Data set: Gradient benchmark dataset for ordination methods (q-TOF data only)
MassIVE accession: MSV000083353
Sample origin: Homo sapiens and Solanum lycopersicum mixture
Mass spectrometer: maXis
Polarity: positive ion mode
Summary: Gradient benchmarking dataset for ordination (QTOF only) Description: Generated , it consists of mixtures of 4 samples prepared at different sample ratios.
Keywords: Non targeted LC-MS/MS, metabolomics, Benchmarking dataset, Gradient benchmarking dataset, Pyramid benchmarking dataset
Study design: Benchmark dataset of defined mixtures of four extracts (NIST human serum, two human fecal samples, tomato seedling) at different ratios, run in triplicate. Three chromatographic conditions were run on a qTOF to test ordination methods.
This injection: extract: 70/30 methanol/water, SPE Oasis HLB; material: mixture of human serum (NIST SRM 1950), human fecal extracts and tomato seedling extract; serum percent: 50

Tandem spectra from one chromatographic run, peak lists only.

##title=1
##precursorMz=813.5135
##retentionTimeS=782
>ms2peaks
(813.5131,100)
(810.5873,8)
(723.3896,4)
(710.4418,5)
(695.6139,5)
(536.3065,4)
(535.2907,9)
(521.3072,6)
(520.2964,13)
(519.2962,15)
(367.2342,4)
(343.9848,4)
(335.2688,5)
(300.8953,6)
(257.0317,5)
(251.1949,5)
(243.2098,5)
(185.0733,5)
(185.0296,5)
(184.0729,62)
(183.0649,4)
(125.0223,4)
(109.1031,5)
END

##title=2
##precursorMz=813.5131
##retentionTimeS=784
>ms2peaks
(813.5151,100)
(810.5182,2)
(809.6098,2)
(686.4267,2)
(548.4225,2)
(537.2833,2)
(536.2804,3)
(535.2822,24)
(521.2997,4)
(520.3071,3)
(519.2865,13)
(424.3059,2)
(356.8949,2)
(335.2612,3)
(317.2118,3)
(284.0669,2)
(277.0645,2)
(201.1650,2)
(186.0756,2)
(185.1297,2)
(185.0793,4)
(184.0736,36)
(166.9960,2)
(165.0831,2)
(161.1338,2)
(133.1042,2)
END

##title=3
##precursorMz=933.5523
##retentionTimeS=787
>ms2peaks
(933.5496,100)
(824.8002,2)
(815.5306,2)
(771.5154,2)
(771.2650,2)
(682.3459,4)
(681.3418,7)
(655.3283,6)
(644.0510,2)
(630.2714,2)
(629.2739,2)
(609.5875,2)
(591.4745,2)
(589.4843,9)
(589.4067,2)
(583.3077,2)
(542.3729,2)
(496.8124,2)
(423.3157,2)
(378.2842,2)
(351.2453,2)
(351.2134,2)
(315.2278,2)
(313.2701,5)
(310.2533,2)
(309.2446,6)
(297.1241,2)
(278.2130,2)
(277.2118,5)
(181.0791,2)
(179.1486,4)
(179.1020,2)
(135.1126,2)
END

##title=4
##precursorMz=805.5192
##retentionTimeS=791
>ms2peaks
(805.5089,77)
(624.5016,5)
(623.5010,17)
(601.5132,10)
(550.2622,8)
(549.2582,7)
(497.3143,16)
(429.2497,6)
(418.2756,5)
(383.2684,8)
(331.2067,6)
(292.2323,6)
(284.8151,7)
(253.1110,6)
(251.1277,6)
(247.1700,6)
(217.1184,5)
(197.0785,6)
(187.1536,6)
(184.0731,100)
(159.1201,7)
(146.9842,18)
(124.9990,11)
END

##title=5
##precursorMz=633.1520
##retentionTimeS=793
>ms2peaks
(633.1502,100)
(605.2734,2)
(573.2399,2)
(545.2522,4)
(519.4095,2)
(517.3932,2)
(372.0993,2)
(361.0257,4)
(360.0322,2)
(359.0322,4)
(358.0698,5)
(357.0680,11)
(356.0747,4)
(355.0735,5)
(303.0225,3)
(302.0581,2)
(301.0587,7)
(300.0645,5)
(299.0712,3)
(294.1554,2)
(288.0065,2)
(287.0081,4)
(286.0114,2)
(285.0115,6)
(283.0507,2)
(277.1832,3)
(268.9965,3)
(227.0237,2)
(226.0439,4)
(225.0482,8)
(224.0547,2)
(223.0658,4)
(207.1415,2)
(169.0468,2)
(155.0091,2)
(137.0652,2)
END

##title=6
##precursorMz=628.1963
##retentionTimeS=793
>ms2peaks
(517.3854,4)
(431.0946,3)
(430.0878,5)
(429.0923,8)
(374.0784,3)
(373.0798,11)
(372.1003,9)
(371.0987,16)
(361.0284,8)
(360.0306,11)
(359.0266,25)
(357.0622,22)
(356.0711,40)
(355.0703,100)
(341.0195,8)
(303.0179,6)
(301.0585,8)
(300.0628,19)
(299.0617,71)
(297.0831,5)
(287.0091,10)
(286.0117,16)
(285.0097,57)
(283.0396,6)
(281.0493,11)
(267.9980,3)
(267.0001,12)
(226.0418,8)
(225.0435,51)
(224.0631,12)
(223.0638,78)
(223.0319,4)
(207.0329,8)
(168.0554,4)
(167.0540,4)
(149.0454,9)
END

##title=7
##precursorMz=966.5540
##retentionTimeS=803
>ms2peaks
(963.5779,16)
(962.5845,42)
(834.4489,12)
(833.4659,33)
(832.4605,14)
(831.4562,40)
(733.2863,11)
(659.3713,33)
(573.2418,10)
(571.2460,23)
(498.3177,15)
(497.3127,46)
(479.1944,10)
(461.2903,10)
(420.1729,10)
(411.1860,11)
(410.2062,10)
(409.1888,10)
(381.0340,13)
(337.1512,31)
(336.2597,27)
(336.1503,16)
(335.2571,100)
(335.1500,52)
(333.1455,15)
(332.1581,25)
(313.0970,16)
(279.0961,15)
(261.2223,41)
(245.0526,9)
(203.0232,12)
(199.0294,12)
(183.0632,10)
(161.1370,11)
(149.1312,12)
(127.0407,18)
END

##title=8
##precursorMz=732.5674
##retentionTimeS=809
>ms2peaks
(689.5502,5)
(589.4417,4)
(587.4668,5)
(571.5074,4)
(570.4999,3)
(553.5061,9)
(552.5001,42)
(535.5042,3)
(534.4917,10)
(346.2913,3)
(326.8181,3)
(316.2790,7)
(314.2728,3)
(307.2243,4)
(298.2799,14)
(281.2684,7)
(280.2617,16)
(277.1912,4)
(269.1176,3)
(263.2375,9)
(262.2559,12)
(261.2191,3)
(248.9999,4)
(245.2260,5)
(244.0420,3)
(224.1318,3)
(215.1910,4)
(211.0921,3)
(185.0805,4)
(184.0733,100)
(184.0225,4)
(167.1062,3)
(149.1337,3)
(137.1360,3)
(131.0843,5)
(119.0871,4)
END

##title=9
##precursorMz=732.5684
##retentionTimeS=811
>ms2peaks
(659.9840,2)
(636.4565,3)
(618.4841,2)
(617.4717,4)
(590.4445,3)
(570.5147,3)
(553.5059,14)
(552.4963,30)
(552.4306,5)
(537.4966,2)
(535.4248,3)
(534.4825,6)
(371.1606,3)
(344.2803,2)
(329.1531,2)
(314.2704,4)
(301.0695,3)
(298.2722,15)
(291.1902,2)
(281.2680,5)
(280.2639,22)
(277.1869,5)
(273.2604,3)
(263.2462,10)
(263.1819,3)
(262.2492,15)
(246.2240,3)
(239.2357,3)
(237.2146,3)
(205.1015,2)
(185.0701,4)
(184.0738,100)
(123.1175,3)
(121.1038,3)
(104.1030,2)
(77.9675,3)
END

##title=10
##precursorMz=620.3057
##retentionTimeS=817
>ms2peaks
(620.2987,5)
(594.2748,5)
(593.2767,13)
(592.2719,3)
(589.2784,4)
(575.2641,4)
(563.2922,6)
(562.2886,36)
(561.2855,100)
(558.0159,27)
(547.2692,3)
(541.0073,9)
(540.0062,83)
(533.2546,7)
(505.2219,3)
(478.9851,3)
(477.9900,31)
(475.9936,17)
(473.2333,4)
(462.2356,4)
(461.2318,8)
(460.2271,7)
(459.2187,5)
(457.9807,4)
(455.9865,17)
(415.9733,14)
(413.9767,10)
(393.9721,16)
(373.9646,3)
(353.9572,3)
(351.9598,8)
(331.9537,9)
(329.9594,3)
(290.9279,4)
(289.9438,6)
(269.9370,3)
END

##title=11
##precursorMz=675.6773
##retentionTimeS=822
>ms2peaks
(339.3414,23)
(338.3412,100)
(338.2868,4)
(322.3179,10)
(321.3161,35)
(304.3135,4)
(303.3065,17)
(296.3322,4)
(282.2820,4)
(268.2616,6)
(254.2496,8)
(240.2312,7)
(226.2189,4)
(223.2072,5)
(212.2062,4)
(198.1884,4)
(191.1794,10)
(184.1686,8)
(184.0743,71)
(177.1620,6)
(170.1518,5)
(167.1460,5)
(163.1483,5)
(149.1310,6)
(142.1237,5)
(139.1095,4)
(137.1314,5)
(135.1185,8)
(128.1068,6)
(125.0965,4)
(121.1048,5)
(114.0904,6)
(111.1163,8)
(109.1010,4)
(107.0866,4)
(97.0998,9)
END

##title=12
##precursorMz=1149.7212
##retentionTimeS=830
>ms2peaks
(807.4168,7)
(806.4310,13)
(805.4267,18)
(804.4229,24)
(803.4234,24)
(776.4736,7)
(775.4413,9)
(644.3443,8)
(642.3718,7)
(641.3767,8)
(571.3106,8)
(571.2377,9)
(567.4295,11)
(551.2353,7)
(498.3170,11)
(497.3098,23)
(487.2371,7)
(470.2854,30)
(469.2838,100)
(451.1631,9)
(382.1649,7)
(381.1431,11)
(349.2324,6)
(337.1453,8)
(336.2661,18)
(335.2556,18)
(335.1557,13)
(332.1567,10)
(308.2345,11)
(307.2261,30)
(261.2220,7)
(233.1869,8)
(211.0210,7)
(189.1302,10)
(165.1642,7)
(135.1138,6)
END

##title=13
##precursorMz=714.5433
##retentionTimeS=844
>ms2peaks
(535.4924,7)
(535.4418,3)
(534.4792,7)
(519.5087,4)
(518.4785,3)
(517.4753,11)
(516.4713,16)
(505.3987,3)
(504.4729,3)
(483.2465,3)
(351.2343,3)
(313.2546,3)
(299.0640,3)
(281.2685,4)
(280.2636,23)
(277.1433,3)
(275.2012,3)
(273.1901,6)
(272.2548,12)
(264.2387,3)
(263.2578,22)
(262.2524,100)
(254.2496,3)
(251.2592,6)
(250.2506,11)
(246.2301,4)
(245.2283,7)
(233.2281,9)
(184.0747,7)
(167.1148,3)
(151.1470,4)
(145.0680,4)
(137.1335,3)
(135.0816,3)
(123.1174,3)
(121.0992,4)
END

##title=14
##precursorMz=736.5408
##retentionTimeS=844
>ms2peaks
(736.5342,100)
(628.4709,4)
(627.4506,8)
(625.4330,4)
(624.4380,4)
(623.4225,3)
(609.4435,5)
(537.9196,4)
(524.9456,4)
(373.2299,3)
(345.2566,3)
(307.1484,3)
(304.2635,4)
(284.8288,4)
(268.8306,3)
(236.0112,3)
(229.1944,3)
(195.0670,4)
(189.1211,4)
(185.0802,7)
(184.0738,11)
(93.0733,3)
(81.0639,4)
END

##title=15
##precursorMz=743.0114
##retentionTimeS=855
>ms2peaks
(740.5647,7)
(739.5504,15)
(628.4976,6)
(590.4060,5)
(535.4868,7)
(534.4926,16)
(516.4834,9)
(505.4820,7)
(444.2247,6)
(442.2546,8)
(440.2245,7)
(426.2141,6)
(425.2302,5)
(416.2093,10)
(415.2145,8)
(414.2154,16)
(411.2225,9)
(355.1967,13)
(354.1942,8)
(312.2583,6)
(280.2660,15)
(272.2629,9)
(263.2550,17)
(262.2532,100)
(261.1516,5)
(250.2530,17)
(245.2279,10)
(242.0640,6)
(233.2254,5)
(225.0863,7)
(223.1037,7)
(220.0284,6)
(204.9894,5)
(198.0065,6)
(184.0734,40)
(173.1508,5)
END

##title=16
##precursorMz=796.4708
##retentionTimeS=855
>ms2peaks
(794.5285,8)
(793.5590,14)
(738.5398,21)
(737.5311,77)
(736.5349,100)
(736.4652,14)
(673.3997,5)
(632.4003,5)
(602.3804,5)
(553.3926,6)
(537.3036,6)
(479.1994,6)
(311.1375,5)
(280.2622,6)
(263.2556,8)
(262.2559,37)
(245.2312,7)
(184.0741,52)
(169.9997,5)
(147.1172,7)
(141.9603,5)
END

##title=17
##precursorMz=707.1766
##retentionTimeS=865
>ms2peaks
(707.1713,100)
(704.5154,9)
(606.4241,5)
(595.4789,11)
(521.4286,6)
(439.2327,5)
(431.0830,5)
(393.3326,5)
(387.2890,5)
(374.1005,5)
(371.1075,5)
(365.1443,5)
(361.0278,8)
(358.0581,15)
(357.0671,12)
(356.0764,14)
(305.1369,5)
(300.0566,5)
(299.0656,6)
(287.0107,5)
(285.8091,6)
(285.0023,6)
(267.1192,5)
(261.1151,5)
(255.1693,5)
(237.1643,6)
(234.1854,5)
(226.0106,5)
(225.0552,9)
(224.0632,5)
(223.0606,8)
(184.0752,13)
(134.9815,6)
END

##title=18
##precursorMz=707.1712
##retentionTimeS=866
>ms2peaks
(707.1677,100)
(595.4708,1)
(447.1156,2)
(432.0895,2)
(431.0907,3)
(374.0981,2)
(373.1006,3)
(372.0833,1)
(371.0960,2)
(362.0245,2)
(361.0276,5)
(360.0300,4)
(359.0296,6)
(358.0668,5)
(357.0651,10)
(356.0675,7)
(355.0698,5)
(343.0127,2)
(304.0218,1)
(301.0600,4)
(300.0643,5)
(299.0645,9)
(297.0844,2)
(287.0070,4)
(286.0040,3)
(285.0073,4)
(283.0425,2)
(239.0718,1)
(227.0405,2)
(226.0558,3)
(225.0522,5)
(224.0641,5)
(223.0680,6)
(167.0594,3)
(149.0498,2)
(134.9860,1)
END

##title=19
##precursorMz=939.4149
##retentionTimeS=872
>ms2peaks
(774.5197,3)
(773.5055,12)
(772.5040,54)
(771.4991,100)
(771.3925,7)
(519.3006,4)
(493.2861,7)
(492.1877,3)
(340.3045,3)
(307.2000,4)
(290.0567,3)
(286.9975,3)
(263.1345,3)
(186.1533,4)
END

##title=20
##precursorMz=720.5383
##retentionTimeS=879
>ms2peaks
(720.5401,100)
(612.4618,2)
(611.4890,2)
(607.3968,2)
(596.4702,2)
(595.4722,4)
(539.5212,2)
(537.4980,2)
(529.3685,2)
(437.2645,2)
(379.1640,2)
(369.2143,2)
(247.1709,2)
(184.0749,6)
(177.1302,2)
(157.0950,2)
(151.1494,2)
(147.1141,2)
END

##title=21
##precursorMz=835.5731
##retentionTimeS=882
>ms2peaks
(835.5846,4)
(686.6036,4)
(671.5524,4)
(614.4924,4)
(613.4731,6)
(596.4690,4)
(595.4733,6)
(576.5170,5)
(575.4995,19)
(366.1149,4)
(337.2757,10)
(336.2674,18)
(335.2582,100)
(335.2097,5)
(331.2259,5)
(327.1331,3)
(317.2448,7)
(313.2746,4)
(262.2256,7)
(261.2231,22)
(260.2085,5)
(259.2122,6)
(243.2120,4)
(185.0779,10)
(184.0725,76)
(175.1477,5)
(171.1113,5)
(161.1364,6)
(149.1371,7)
(145.1016,6)
(135.1194,5)
(134.1101,5)
(123.1125,7)
(117.0728,5)
(109.1052,6)
(107.0844,4)
END

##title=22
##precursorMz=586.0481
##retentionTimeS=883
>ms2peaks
(586.0501,22)
(559.0196,17)
(558.0211,100)
(503.0367,7)
(494.0026,5)
(475.9976,15)
(455.9923,11)
(433.9777,7)
(413.9773,14)
(393.9682,8)
(371.9690,7)
(363.3185,4)
(349.9572,7)
(331.9542,4)
(329.9602,6)
(290.9271,10)
(290.0077,6)
(288.0131,5)
(287.9657,8)
(209.9589,5)
(204.9729,4)
(189.1680,6)
(166.0173,5)
(137.0575,4)
(125.9838,5)
(123.0078,5)
(113.0651,5)
END

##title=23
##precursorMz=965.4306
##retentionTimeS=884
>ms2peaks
(799.5298,12)
(798.5187,40)
(797.5150,100)
(521.3146,3)
(520.2933,3)
(519.2959,14)
(445.3189,2)
(335.2605,3)
(229.1497,2)
END

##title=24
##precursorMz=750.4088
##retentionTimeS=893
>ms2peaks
(729.4575,3)
(712.3864,12)
(711.3819,52)
(711.2804,4)
(710.3840,43)
(709.3801,100)
(709.2366,2)
(696.3569,4)
(694.3672,2)
(693.3480,4)
(654.3367,2)
(617.4703,4)
(579.0176,2)
(383.1434,2)
(335.2487,3)
(325.1767,2)
(313.2730,11)
(261.2264,4)
(243.2117,3)
(217.1951,2)
(184.0740,5)
END

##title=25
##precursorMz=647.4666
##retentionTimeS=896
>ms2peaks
(647.4574,100)
(645.4591,6)
(589.5215,6)
(585.4828,6)
(442.2939,13)
(441.2917,19)
(386.1829,6)
(381.2785,5)
(365.1867,6)
(348.1782,11)
(347.1762,28)
(335.2142,6)
(310.1345,7)
(292.1196,8)
(291.1129,14)
(279.2544,5)
(235.0489,5)
(207.0691,5)
(197.0796,6)
(189.1608,9)
(184.8884,6)
(183.1154,5)
(148.1265,6)
(147.1178,13)
(135.1126,7)
(97.1049,5)
END

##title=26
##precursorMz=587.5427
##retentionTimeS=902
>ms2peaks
(587.5493,100)
(586.0408,7)
(585.4996,3)
(585.0637,3)
(559.0297,5)
(558.0134,32)
(515.4360,3)
(496.0066,2)
(475.9932,8)
(475.9404,2)
(455.9870,3)
(455.9458,3)
(453.2478,2)
(433.9807,2)
(413.9709,2)
(393.9724,4)
(381.1280,2)
(371.9733,2)
(359.2758,2)
(339.8481,2)
(310.9877,3)
(288.9375,2)
(273.2708,2)
(261.1663,2)
(254.0807,2)
(185.1341,3)
(123.0837,2)
(108.0443,2)
END

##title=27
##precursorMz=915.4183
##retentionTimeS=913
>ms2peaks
(775.5447,6)
(774.5273,8)
(773.5222,11)
(749.5092,14)
(748.4985,29)
(748.4051,5)
(747.5021,100)
(747.4083,6)
(492.2639,12)
(491.2623,7)
(420.7575,5)
(415.2061,5)
(197.1202,6)
(135.1205,5)
(109.1043,6)
END

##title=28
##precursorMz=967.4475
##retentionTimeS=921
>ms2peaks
(802.5459,3)
(801.5356,10)
(800.5359,59)
(800.4411,4)
(800.3651,3)
(799.5310,100)
(799.4154,4)
(521.3068,8)
(520.2868,3)
(519.2863,5)
(360.2932,2)
(202.0809,2)
(164.0986,3)
END

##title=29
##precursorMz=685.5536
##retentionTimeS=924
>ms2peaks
(685.5504,100)
(683.5342,7)
(605.5403,5)
(573.4805,9)
(405.3117,6)
(331.2614,15)
(284.8210,7)
(279.1530,5)
(248.0864,6)
(193.1255,5)
(191.9026,5)
(190.9038,7)
(189.1518,5)
(184.0686,7)
(183.1384,6)
(179.1549,6)
(173.1358,5)
(125.0798,6)
(112.9996,10)
END

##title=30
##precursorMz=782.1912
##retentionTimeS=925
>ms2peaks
(782.1904,100)
(448.1254,2)
(447.1122,2)
(433.0872,2)
(432.0907,6)
(431.0912,3)
(429.0857,3)
(375.0882,3)
(373.0938,4)
(372.0986,4)
(371.1029,4)
(363.0247,3)
(362.0275,5)
(361.0260,11)
(360.0226,6)
(359.0671,6)
(359.0298,7)
(358.0696,10)
(357.0710,18)
(356.0722,9)
(355.0696,12)
(305.0212,4)
(302.0583,3)
(301.0618,10)
(300.0551,6)
(299.0636,9)
(287.0015,4)
(286.0104,2)
(285.0114,8)
(225.0645,4)
(225.0502,3)
(224.0677,2)
(223.0631,10)
(184.0740,57)
(167.0539,3)
(107.0806,2)
END

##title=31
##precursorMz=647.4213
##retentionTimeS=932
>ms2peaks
(647.4228,100)
(592.3558,11)
(591.3536,8)
(536.3072,5)
(536.2699,5)
(535.2988,29)
(480.2398,6)
(479.2344,13)
(441.8488,5)
(423.1650,10)
(367.1144,7)
(347.1702,6)
(314.7911,5)
(291.1263,8)
(255.1030,5)
(175.1411,5)
(165.0720,5)
(95.0878,5)
END

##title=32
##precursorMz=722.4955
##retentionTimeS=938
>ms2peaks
(685.4339,37)
(665.4560,4)
(664.4572,22)
(664.3519,2)
(663.4533,31)
(663.3917,3)
(611.4576,2)
(609.3839,6)
(608.3948,26)
(607.3892,59)
(596.4679,2)
(595.4761,2)
(595.4422,2)
(591.4586,2)
(553.3409,3)
(552.3299,34)
(552.2703,4)
(551.3286,94)
(497.2763,8)
(496.2684,30)
(495.2675,100)
(495.1850,2)
(440.2039,4)
(439.2031,28)
(383.1475,4)
(275.1949,2)
END

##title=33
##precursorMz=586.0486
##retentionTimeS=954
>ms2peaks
(559.0109,10)
(558.0170,100)
(543.3338,6)
(531.3228,6)
(494.0023,11)
(476.0016,26)
(455.9905,17)
(433.9766,8)
(413.9696,9)
(393.9694,13)
(393.9143,6)
(373.9678,5)
(371.9756,5)
(370.9546,5)
(251.0914,5)
(248.9883,6)
(227.9300,5)
(221.1210,6)
(186.9615,8)
(180.8763,6)
(165.1337,5)
(149.0548,6)
(141.1293,6)
END

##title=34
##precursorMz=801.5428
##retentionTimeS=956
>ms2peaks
(801.5465,100)
(656.5602,4)
(631.4995,6)
(522.3148,12)
(522.2850,4)
(521.3133,28)
(463.2638,4)
(425.2703,5)
(399.0414,4)
(337.2736,8)
(299.0660,4)
(263.0793,4)
(235.0963,4)
(205.1373,4)
(203.1870,5)
(203.0504,4)
(197.0826,4)
(193.0829,5)
(189.0887,4)
(111.1216,4)
END

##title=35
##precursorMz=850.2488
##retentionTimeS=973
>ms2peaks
(447.1212,5)
(446.1216,3)
(445.1209,13)
(431.0907,5)
(430.0873,9)
(429.0900,32)
(415.0378,5)
(373.0877,7)
(372.1043,9)
(371.1027,28)
(361.0354,9)
(360.0298,10)
(359.0303,44)
(357.0696,20)
(356.0706,33)
(355.0718,100)
(342.0228,4)
(341.0223,8)
(303.0250,6)
(301.0655,4)
(300.0578,9)
(299.0631,41)
(298.0829,5)
(297.0838,8)
(287.0084,4)
(286.0086,6)
(285.0108,29)
(284.9692,3)
(281.0511,11)
(266.9981,3)
(239.0973,7)
(225.0411,8)
(224.0698,5)
(223.0656,35)
(167.0558,8)
(147.0652,3)
END
